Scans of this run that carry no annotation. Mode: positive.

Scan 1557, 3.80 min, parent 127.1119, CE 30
| m/z | rel. int. |
|---|---|
| 57.568 | 72 |
| 67.556 | 91 |
| 70.343 | 91 |
| 70.348 | 87 |
| 70.351 | 100 |
| 83.150 | 85 |
| 90.580 | 83 |
| 95.794 | 94 |

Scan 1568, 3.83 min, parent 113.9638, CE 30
| m/z | rel. int. |
|---|---|
| 52.788 | 100 |
| 87.791 | 98 |

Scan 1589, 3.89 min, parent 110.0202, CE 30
| m/z | rel. int. |
|---|---|
| 54.513 | 74 |
| 57.894 | 86 |
| 89.472 | 100 |
| 99.481 | 82 |

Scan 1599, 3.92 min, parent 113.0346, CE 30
| m/z | rel. int. |
|---|---|
| 89.854 | 78 |
| 99.107 | 100 |

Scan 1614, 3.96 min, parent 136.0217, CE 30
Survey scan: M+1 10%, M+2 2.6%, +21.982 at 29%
| m/z | rel. int. |
|---|---|
| 66.597 | 33 |
| 102.793 | 30 |
| 107.401 | 33 |
| 136.022 | 100 |

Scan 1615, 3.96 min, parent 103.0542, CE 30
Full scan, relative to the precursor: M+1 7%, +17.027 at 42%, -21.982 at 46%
| m/z | rel. int. |
|---|---|
| 56.152 | 86 |
| 57.793 | 100 |
| 57.914 | 97 |
| 64.808 | 94 |
| 70.491 | 87 |
| 75.579 | 81 |

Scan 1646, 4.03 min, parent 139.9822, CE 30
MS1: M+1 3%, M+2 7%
| m/z | rel. int. |
|---|---|
| 71.956 | 21 |
| 116.966 | 100 |
| 120.150 | 21 |
| 139.982 | 72 |

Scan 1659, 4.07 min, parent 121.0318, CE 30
| m/z | rel. int. |
|---|---|
| 53.532 | 31 |
| 62.122 | 28 |
| 62.251 | 32 |
| 68.737 | 100 |
| 97.426 | 56 |
| 113.705 | 29 |

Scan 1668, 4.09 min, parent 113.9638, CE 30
| m/z | rel. int. |
|---|---|
| 64.456 | 86 |
| 71.015 | 100 |

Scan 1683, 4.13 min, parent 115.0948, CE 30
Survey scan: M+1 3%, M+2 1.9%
| m/z | rel. int. |
|---|---|
| 58.646 | 75 |
| 70.652 | 100 |
| 72.190 | 81 |
| 77.281 | 82 |
| 97.427 | 71 |
| 102.962 | 81 |

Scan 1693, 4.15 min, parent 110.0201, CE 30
| m/z | rel. int. |
|---|---|
| 62.890 | 22 |
| 68.783 | 100 |
| 82.877 | 19 |
| 86.169 | 22 |
| 89.914 | 19 |
| 97.424 | 51 |
| 107.291 | 22 |

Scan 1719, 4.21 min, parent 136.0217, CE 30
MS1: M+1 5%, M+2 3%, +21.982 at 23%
| m/z | rel. int. |
|---|---|
| 52.422 | 17 |
| 52.627 | 19 |
| 63.682 | 20 |
| 68.597 | 100 |
| 93.598 | 22 |
| 97.427 | 47 |
| 114.121 | 20 |
| 136.022 | 63 |

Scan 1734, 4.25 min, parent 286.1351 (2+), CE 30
| m/z | rel. int. |
|---|---|
| 69.034 | 15 |
| 70.029 | 12 |
| 70.066 | 14 |
| 72.081 | 32 |
| 84.081 | 100 |
| 85.029 | 58 |
| 86.096 | 25 |
| 97.028 | 21 |
| 116.071 | 13 |
| 120.080 | 47 |
| 127.039 | 21 |
| 129.102 | 31 |
| 130.086 | 33 |
| 147.113 | 31 |
| 162.091 | 15 |
| 197.092 | 26 |
| 205.107 | 14 |
| 226.114 | 15 |
| 244.114 | 17 |
| 262.139 | 22 |
| 268.124 | 11 |
| 409.208 | 31 |

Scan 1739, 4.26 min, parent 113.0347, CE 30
| m/z | rel. int. |
|---|---|
| 50.125 | 21 |
| 51.522 | 26 |
| 56.339 | 26 |
| 58.766 | 27 |
| 68.883 | 100 |
| 97.423 | 47 |

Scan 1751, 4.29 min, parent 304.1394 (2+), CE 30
| m/z | rel. int. |
|---|---|
| 70.066 | 10 |
| 70.107 | 3 |
| 72.081 | 57 |
| 84.081 | 11 |
| 86.097 | 17 |
| 97.425 | 4 |
| 111.117 | 4 |
| 114.091 | 100 |
| 115.095 | 4 |
| 116.071 | 4 |
| 118.086 | 5 |
| 127.039 | 5 |
| 142.086 | 47 |
| 159.113 | 30 |
| 160.097 | 4 |
| 172.038 | 4 |
| 187.107 | 15 |
| 217.134 | 9 |
| 245.129 | 32 |
| 259.618 | 4 |
| 287.152 | 4 |
| 304.139 | 6 |

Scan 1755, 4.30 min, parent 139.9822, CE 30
| m/z | rel. int. |
|---|---|
| 68.451 | 100 |
| 80.945 | 50 |
| 97.425 | 56 |
| 109.577 | 24 |
| 116.966 | 84 |
| 139.982 | 48 |

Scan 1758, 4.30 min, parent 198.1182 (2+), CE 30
| m/z | rel. int. |
|---|---|
| 69.071 | 6 |
| 69.166 | 4 |
| 69.170 | 4 |
| 70.066 | 3 |
| 72.081 | 5 |
| 82.066 | 4 |
| 84.081 | 47 |
| 97.423 | 3 |
| 104.594 | 5 |
| 111.117 | 3 |
| 129.584 | 4 |
| 132.044 | 8 |
| 134.594 | 3 |
| 143.599 | 100 |
| 144.101 | 19 |
| 148.112 | 3 |
| 149.107 | 7 |
| 152.113 | 9 |
| 175.123 | 4 |
| 203.118 | 5 |
| 238.155 | 8 |
| 257.167 | 2 |

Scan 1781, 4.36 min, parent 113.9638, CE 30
| m/z | rel. int. |
|---|---|
| 68.801 | 100 |
| 85.613 | 35 |
| 97.424 | 83 |
| 101.654 | 33 |

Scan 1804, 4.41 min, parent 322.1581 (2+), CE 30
| m/z | rel. int. |
|---|---|
| 70.066 | 5 |
| 74.024 | 3 |
| 84.081 | 62 |
| 88.039 | 7 |
| 96.081 | 12 |
| 98.096 | 13 |
| 103.054 | 3 |
| 116.034 | 3 |
| 120.081 | 100 |
| 121.084 | 5 |
| 128.070 | 6 |
| 130.086 | 11 |
| 134.045 | 15 |
| 142.086 | 11 |
| 159.113 | 17 |
| 177.103 | 7 |
| 205.097 | 5 |
| 281.113 | 5 |
| 290.642 | 6 |
| 313.153 | 6 |
| 322.160 | 14 |
| 496.234 | 7 |

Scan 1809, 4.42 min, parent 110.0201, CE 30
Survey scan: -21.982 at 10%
| m/z | rel. int. |
|---|---|
| 51.798 | 13 |
| 53.940 | 13 |
| 60.886 | 16 |
| 68.042 | 100 |
| 68.546 | 14 |
| 82.782 | 15 |
| 89.546 | 13 |
| 97.423 | 37 |

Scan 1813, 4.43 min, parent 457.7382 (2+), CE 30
| m/z | rel. int. |
|---|---|
| 67.972 | 100 |
| 70.066 | 59 |
| 72.081 | 29 |
| 84.045 | 38 |
| 84.081 | 24 |
| 86.097 | 61 |
| 97.426 | 44 |
| 101.071 | 18 |
| 116.070 | 41 |
| 136.075 | 29 |
| 140.082 | 17 |
| 188.071 | 23 |
| 210.113 | 20 |
| 229.155 | 40 |
| 253.166 | 25 |
| 255.144 | 22 |
| 272.171 | 42 |
| 373.174 | 29 |
| 421.197 | 21 |
| 448.733 | 55 |
| 449.233 | 38 |
| 457.741 | 76 |

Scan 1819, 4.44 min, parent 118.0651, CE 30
| m/z | rel. int. |
|---|---|
| 64.641 | 19 |
| 68.380 | 100 |
| 90.532 | 18 |
| 97.422 | 40 |
| 97.428 | 27 |
| 98.321 | 20 |

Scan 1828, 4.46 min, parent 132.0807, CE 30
| m/z | rel. int. |
|---|---|
| 64.494 | 69 |
| 72.937 | 100 |
| 86.097 | 84 |
| 94.678 | 69 |
| 95.804 | 71 |
| 123.156 | 70 |

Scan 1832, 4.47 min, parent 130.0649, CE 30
| m/z | rel. int. |
|---|---|
| 101.447 | 100 |
| 112.129 | 99 |

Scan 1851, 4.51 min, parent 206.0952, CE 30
| m/z | rel. int. |
|---|---|
| 118.065 | 3 |
| 119.068 | 6 |
| 133.084 | 4 |
| 145.084 | 10 |
| 146.060 | 15 |
| 147.063 | 55 |
| 160.095 | 7 |
| 171.063 | 4 |
| 188.070 | 4 |
| 189.074 | 100 |
| 190.076 | 3 |

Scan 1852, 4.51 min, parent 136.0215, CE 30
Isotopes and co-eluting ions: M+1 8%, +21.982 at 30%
| m/z | rel. int. |
|---|---|
| 57.575 | 27 |
| 57.756 | 30 |
| 67.512 | 27 |
| 70.653 | 33 |
| 71.643 | 27 |
| 76.465 | 26 |
| 96.836 | 24 |
| 100.911 | 28 |
| 136.021 | 100 |

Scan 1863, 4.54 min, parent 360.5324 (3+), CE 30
| m/z | rel. int. |
|---|---|
| 84.045 | 14 |
| 84.081 | 29 |
| 86.097 | 55 |
| 87.044 | 15 |
| 116.070 | 18 |
| 119.081 | 13 |
| 120.081 | 100 |
| 129.102 | 26 |
| 175.119 | 26 |
| 191.118 | 47 |
| 200.127 | 13 |
| 230.113 | 14 |
| 240.133 | 31 |
| 248.069 | 11 |
| 268.027 | 15 |
| 272.106 | 12 |
| 307.165 | 14 |
| 354.529 | 18 |
| 431.243 | 52 |
| 431.745 | 15 |
| 504.277 | 13 |
| 504.780 | 10 |

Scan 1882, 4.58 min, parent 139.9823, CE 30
| m/z | rel. int. |
|---|---|
| 108.014 | 22 |
| 116.966 | 100 |
| 117.104 | 73 |
| 139.982 | 56 |

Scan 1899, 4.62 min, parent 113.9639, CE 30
| m/z | rel. int. |
|---|---|
| 53.309 | 62 |
| 59.092 | 60 |
| 69.823 | 100 |
| 69.826 | 98 |
| 72.061 | 61 |
| 85.742 | 75 |

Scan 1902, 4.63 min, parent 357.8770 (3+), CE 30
| m/z | rel. int. |
|---|---|
| 84.045 | 54 |
| 84.081 | 34 |
| 86.097 | 82 |
| 101.071 | 17 |
| 103.039 | 23 |
| 116.071 | 25 |
| 126.055 | 44 |
| 129.102 | 44 |
| 136.076 | 24 |
| 138.055 | 12 |
| 169.134 | 12 |
| 187.144 | 100 |
| 215.139 | 16 |
| 217.119 | 67 |
| 255.109 | 17 |
| 369.717 | 12 |
| 429.246 | 94 |
| 429.747 | 36 |
| 430.249 | 13 |
| 485.790 | 19 |
| 486.289 | 14 |
| 641.370 | 19 |

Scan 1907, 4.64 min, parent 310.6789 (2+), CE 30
| m/z | rel. int. |
|---|---|
| 68.689 | 21 |
| 69.034 | 14 |
| 70.066 | 75 |
| 81.034 | 26 |
| 84.044 | 14 |
| 84.081 | 39 |
| 85.029 | 16 |
| 86.096 | 31 |
| 98.071 | 11 |
| 103.039 | 15 |
| 116.071 | 100 |
| 120.081 | 19 |
| 127.039 | 15 |
| 129.102 | 50 |
| 166.087 | 13 |
| 184.097 | 11 |
| 268.657 | 39 |
| 269.158 | 10 |
| 282.193 | 34 |
| 283.663 | 14 |
| 292.669 | 18 |
| 343.235 | 12 |

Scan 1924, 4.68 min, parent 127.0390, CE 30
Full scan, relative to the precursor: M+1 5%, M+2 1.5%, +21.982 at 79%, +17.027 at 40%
| m/z | rel. int. |
|---|---|
| 53.413 | 80 |
| 65.412 | 92 |
| 68.344 | 100 |
| 88.827 | 83 |
| 96.174 | 81 |
| 102.000 | 80 |

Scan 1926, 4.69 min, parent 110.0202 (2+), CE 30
| m/z | rel. int. |
|---|---|
| 55.365 | 90 |
| 76.024 | 94 |
| 90.140 | 81 |
| 91.574 | 88 |
| 93.618 | 85 |
| 94.765 | 86 |
| 97.426 | 100 |
| 104.769 | 94 |
| 106.308 | 95 |
| 113.772 | 95 |
| 176.850 | 93 |

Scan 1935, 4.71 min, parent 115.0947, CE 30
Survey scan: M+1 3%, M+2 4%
| m/z | rel. int. |
|---|---|
| 50.869 | 69 |
| 51.425 | 79 |
| 67.824 | 100 |
| 88.298 | 95 |

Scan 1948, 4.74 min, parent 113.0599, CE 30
| m/z | rel. int. |
|---|---|
| 50.018 | 46 |
| 51.527 | 37 |
| 56.790 | 38 |
| 69.597 | 100 |
| 76.156 | 40 |
| 85.925 | 46 |
| 97.427 | 64 |
| 98.534 | 43 |

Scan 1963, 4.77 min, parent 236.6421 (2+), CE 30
| m/z | rel. int. |
|---|---|
| 59.050 | 6 |
| 70.029 | 48 |
| 70.066 | 100 |
| 73.029 | 14 |
| 74.024 | 12 |
| 84.081 | 39 |
| 86.097 | 26 |
| 87.044 | 11 |
| 88.040 | 6 |
| 103.039 | 7 |
| 116.071 | 84 |
| 120.081 | 7 |
| 129.102 | 72 |
| 148.112 | 7 |
| 175.123 | 8 |
| 198.123 | 7 |
| 209.092 | 8 |
| 226.119 | 14 |
| 242.186 | 6 |
| 244.130 | 10 |
| 260.196 | 11 |
| 357.249 | 13 |

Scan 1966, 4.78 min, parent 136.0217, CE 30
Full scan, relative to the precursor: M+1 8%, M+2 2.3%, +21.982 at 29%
| m/z | rel. int. |
|---|---|
| 55.670 | 19 |
| 59.373 | 26 |
| 68.605 | 85 |
| 69.518 | 21 |
| 88.848 | 20 |
| 95.470 | 19 |
| 97.422 | 34 |
| 97.428 | 22 |
| 136.022 | 100 |

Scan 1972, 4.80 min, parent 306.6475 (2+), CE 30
| m/z | rel. int. |
|---|---|
| 67.821 | 36 |
| 67.825 | 10 |
| 70.066 | 24 |
| 84.045 | 70 |
| 84.081 | 14 |
| 86.097 | 43 |
| 96.044 | 8 |
| 97.424 | 20 |
| 116.071 | 14 |
| 117.055 | 8 |
| 119.049 | 8 |
| 126.055 | 89 |
| 130.122 | 10 |
| 132.101 | 8 |
| 136.076 | 100 |
| 137.080 | 8 |
| 138.055 | 20 |
| 164.107 | 19 |
| 225.622 | 9 |
| 233.093 | 11 |
| 261.087 | 8 |
| 278.113 | 15 |

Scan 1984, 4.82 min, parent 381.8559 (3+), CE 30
| m/z | rel. int. |
|---|---|
| 87.055 | 20 |
| 110.071 | 100 |
| 112.087 | 8 |
| 117.066 | 40 |
| 120.081 | 13 |
| 127.050 | 11 |
| 145.061 | 36 |
| 156.077 | 97 |
| 255.145 | 13 |
| 375.852 | 14 |
| 376.184 | 26 |
| 376.515 | 12 |
| 381.857 | 30 |
| 392.709 | 12 |
| 443.233 | 20 |
| 443.731 | 10 |
| 491.742 | 10 |
| 500.253 | 41 |
| 500.755 | 21 |
| 520.252 | 12 |
| 528.765 | 35 |
| 529.266 | 19 |

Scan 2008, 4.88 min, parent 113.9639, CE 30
| m/z | rel. int. |
|---|---|
| 59.274 | 34 |
| 68.326 | 90 |
| 68.330 | 82 |
| 83.840 | 32 |
| 88.144 | 33 |
| 97.424 | 100 |

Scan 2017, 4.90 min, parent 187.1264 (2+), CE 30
| m/z | rel. int. |
|---|---|
| 55.055 | 3 |
| 55.935 | 7 |
| 83.086 | 22 |
| 84.081 | 3 |
| 88.022 | 100 |
| 90.947 | 3 |
| 105.048 | 5 |
| 105.935 | 4 |
| 118.065 | 4 |
| 119.975 | 3 |
| 123.945 | 5 |
| 128.107 | 2 |
| 128.950 | 5 |
| 135.945 | 3 |
| 142.069 | 5 |
| 144.081 | 4 |
| 146.060 | 23 |
| 146.961 | 6 |
| 163.940 | 6 |
| 170.060 | 3 |
| 181.951 | 10 |
| 187.126 | 58 |

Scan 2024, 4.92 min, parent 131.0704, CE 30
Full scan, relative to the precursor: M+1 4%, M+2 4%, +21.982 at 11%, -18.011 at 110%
| m/z | rel. int. |
|---|---|
| 113.932 | 100 |

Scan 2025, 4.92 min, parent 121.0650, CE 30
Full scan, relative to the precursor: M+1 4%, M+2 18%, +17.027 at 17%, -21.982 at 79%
| m/z | rel. int. |
|---|---|
| 54.756 | 37 |
| 58.537 | 34 |
| 60.286 | 34 |
| 65.020 | 32 |
| 68.930 | 100 |
| 71.590 | 29 |
| 97.426 | 54 |

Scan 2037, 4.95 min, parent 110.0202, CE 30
| m/z | rel. int. |
|---|---|
| 60.975 | 51 |
| 63.343 | 66 |
| 69.496 | 72 |
| 69.499 | 100 |
| 70.640 | 65 |
| 84.271 | 72 |
| 85.110 | 68 |

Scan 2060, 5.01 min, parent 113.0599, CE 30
| m/z | rel. int. |
|---|---|
| 80.837 | 100 |
| 85.698 | 92 |
| 101.014 | 95 |

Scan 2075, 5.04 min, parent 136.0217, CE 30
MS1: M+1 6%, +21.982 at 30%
| m/z | rel. int. |
|---|---|
| 51.577 | 30 |
| 67.184 | 23 |
| 83.463 | 26 |
| 104.198 | 24 |
| 136.022 | 100 |

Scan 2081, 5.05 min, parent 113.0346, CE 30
| m/z | rel. int. |
|---|---|
| 53.576 | 95 |
| 69.184 | 79 |
| 72.372 | 100 |
| 97.427 | 80 |
| 101.321 | 89 |

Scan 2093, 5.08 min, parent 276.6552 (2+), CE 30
| m/z | rel. int. |
|---|---|
| 70.066 | 5 |
| 84.045 | 10 |
| 84.081 | 20 |
| 86.097 | 100 |
| 87.100 | 5 |
| 102.055 | 3 |
| 116.107 | 2 |
| 129.102 | 37 |
| 132.102 | 13 |
| 136.076 | 28 |
| 186.091 | 4 |
| 188.105 | 8 |
| 222.124 | 7 |
| 231.113 | 4 |
| 240.135 | 16 |
| 244.646 | 4 |
| 247.143 | 3 |
| 308.196 | 2 |
| 375.202 | 4 |
| 385.186 | 11 |
| 403.198 | 18 |
| 404.202 | 4 |

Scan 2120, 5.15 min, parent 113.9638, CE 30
| m/z | rel. int. |
|---|---|
| 51.906 | 21 |
| 61.936 | 25 |
| 68.473 | 100 |
| 71.466 | 25 |
| 88.713 | 25 |
| 97.426 | 52 |

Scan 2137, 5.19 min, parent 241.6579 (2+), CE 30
| m/z | rel. int. |
|---|---|
| 55.055 | 8 |
| 69.070 | 5 |
| 69.131 | 7 |
| 70.066 | 76 |
| 72.081 | 100 |
| 84.081 | 19 |
| 86.096 | 4 |
| 112.087 | 10 |
| 116.071 | 94 |
| 117.074 | 5 |
| 127.087 | 9 |
| 134.592 | 5 |
| 138.067 | 4 |
| 167.118 | 4 |
| 239.151 | 62 |
| 240.153 | 6 |
| 268.177 | 40 |
| 269.178 | 8 |
| 324.764 | 5 |
| 339.249 | 7 |
| 367.247 | 4 |
| 383.241 | 9 |

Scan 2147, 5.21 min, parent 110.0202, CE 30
| m/z | rel. int. |
|---|---|
| 52.714 | 100 |
| 103.302 | 99 |

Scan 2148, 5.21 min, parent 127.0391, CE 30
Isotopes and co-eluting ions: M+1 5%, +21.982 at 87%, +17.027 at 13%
| m/z | rel. int. |
|---|---|
| 69.499 | 100 |
| 90.201 | 51 |
| 91.348 | 43 |
| 97.423 | 70 |
| 99.772 | 53 |

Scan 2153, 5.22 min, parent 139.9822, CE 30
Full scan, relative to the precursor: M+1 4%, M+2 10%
| m/z | rel. int. |
|---|---|
| 66.643 | 18 |
| 70.507 | 20 |
| 73.256 | 17 |
| 75.679 | 19 |
| 78.246 | 16 |
| 89.791 | 21 |
| 110.012 | 22 |
| 116.966 | 100 |
| 139.982 | 55 |

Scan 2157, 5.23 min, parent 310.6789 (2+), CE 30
| m/z | rel. int. |
|---|---|
| 59.050 | 13 |
| 68.387 | 19 |
| 69.034 | 18 |
| 70.066 | 50 |
| 81.034 | 99 |
| 84.081 | 39 |
| 85.029 | 80 |
| 86.097 | 27 |
| 87.044 | 14 |
| 97.028 | 15 |
| 103.039 | 100 |
| 116.071 | 93 |
| 120.081 | 51 |
| 127.039 | 24 |
| 129.102 | 63 |
| 146.027 | 28 |
| 152.107 | 24 |
| 229.155 | 20 |
| 230.151 | 27 |
| 241.652 | 16 |
| 250.658 | 21 |
| 343.234 | 29 |

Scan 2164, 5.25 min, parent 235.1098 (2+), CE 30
| m/z | rel. int. |
|---|---|
| 57.071 | 5 |
| 69.070 | 46 |
| 69.235 | 6 |
| 76.022 | 16 |
| 84.081 | 5 |
| 86.097 | 64 |
| 87.044 | 18 |
| 89.060 | 31 |
| 91.054 | 7 |
| 120.081 | 100 |
| 121.084 | 8 |
| 145.043 | 6 |
| 167.583 | 28 |
| 179.107 | 6 |
| 190.585 | 28 |
| 191.087 | 6 |
| 212.106 | 6 |
| 217.195 | 6 |
| 221.075 | 10 |
| 233.096 | 6 |
| 249.069 | 13 |
| 266.095 | 10 |

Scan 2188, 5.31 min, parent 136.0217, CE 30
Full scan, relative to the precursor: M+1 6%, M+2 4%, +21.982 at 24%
| m/z | rel. int. |
|---|---|
| 50.498 | 31 |
| 56.631 | 32 |
| 57.272 | 34 |
| 73.908 | 38 |
| 74.982 | 36 |
| 97.425 | 34 |
| 100.185 | 31 |
| 116.452 | 33 |
| 136.021 | 100 |

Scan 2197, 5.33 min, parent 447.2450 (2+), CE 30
| m/z | rel. int. |
|---|---|
| 70.066 | 13 |
| 72.081 | 9 |
| 84.045 | 6 |
| 84.081 | 5 |
| 86.097 | 100 |
| 110.071 | 4 |
| 118.086 | 9 |
| 142.123 | 9 |
| 149.023 | 8 |
| 171.076 | 6 |
| 187.108 | 11 |
| 187.144 | 22 |
| 189.087 | 6 |
| 197.128 | 7 |
| 215.139 | 35 |
| 217.082 | 13 |
| 233.113 | 33 |
| 312.157 | 6 |
| 330.166 | 15 |
| 334.162 | 10 |
| 447.246 | 71 |
| 680.341 | 5 |

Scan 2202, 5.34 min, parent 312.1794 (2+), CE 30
| m/z | rel. int. |
|---|---|
| 70.066 | 11 |
| 84.081 | 7 |
| 86.097 | 16 |
| 87.044 | 4 |
| 97.427 | 8 |
| 101.060 | 5 |
| 103.039 | 14 |
| 116.070 | 7 |
| 120.081 | 100 |
| 121.084 | 6 |
| 158.093 | 6 |
| 175.119 | 10 |
| 176.107 | 17 |
| 187.144 | 7 |
| 221.128 | 10 |
| 245.124 | 4 |
| 249.124 | 7 |
| 262.151 | 11 |
| 267.143 | 6 |
| 375.235 | 20 |
| 376.238 | 4 |
| 476.282 | 15 |

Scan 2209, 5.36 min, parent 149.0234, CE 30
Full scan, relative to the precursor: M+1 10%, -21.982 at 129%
| m/z | rel. int. |
|---|---|
| 121.028 | 31 |
| 149.023 | 100 |

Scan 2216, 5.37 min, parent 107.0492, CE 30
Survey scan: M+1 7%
| m/z | rel. int. |
|---|---|
| 50.808 | 95 |
| 53.871 | 83 |
| 54.268 | 86 |
| 70.327 | 100 |

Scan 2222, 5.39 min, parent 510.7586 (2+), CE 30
| m/z | rel. int. |
|---|---|
| 71.069 | 3 |
| 72.081 | 13 |
| 84.045 | 2 |
| 84.081 | 3 |
| 86.097 | 4 |
| 110.071 | 25 |
| 116.070 | 3 |
| 133.061 | 6 |
| 166.097 | 4 |
| 183.150 | 4 |
| 213.087 | 13 |
| 230.114 | 100 |
| 231.116 | 8 |
| 239.114 | 6 |
| 265.129 | 3 |
| 292.104 | 2 |
| 454.207 | 4 |
| 464.188 | 3 |
| 482.200 | 10 |
| 692.331 | 3 |
| 791.402 | 32 |
| 792.406 | 13 |

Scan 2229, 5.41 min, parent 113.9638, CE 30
| m/z | rel. int. |
|---|---|
| 61.667 | 23 |
| 63.564 | 24 |
| 65.300 | 20 |
| 68.292 | 44 |
| 68.296 | 100 |
| 80.147 | 23 |
| 97.426 | 59 |

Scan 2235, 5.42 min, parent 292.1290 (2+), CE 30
| m/z | rel. int. |
|---|---|
| 60.045 | 18 |
| 70.066 | 17 |
| 84.081 | 10 |
| 86.097 | 22 |
| 115.050 | 12 |
| 116.071 | 6 |
| 120.081 | 5 |
| 130.065 | 6 |
| 130.086 | 5 |
| 132.081 | 13 |
| 136.076 | 10 |
| 144.081 | 7 |
| 146.060 | 12 |
| 159.092 | 5 |
| 188.071 | 100 |
| 205.097 | 63 |
| 246.124 | 16 |
| 249.632 | 5 |
| 274.120 | 4 |
| 275.106 | 4 |
| 275.137 | 4 |
| 292.130 | 54 |

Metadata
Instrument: Thermo Scientific Q Exactive Plus
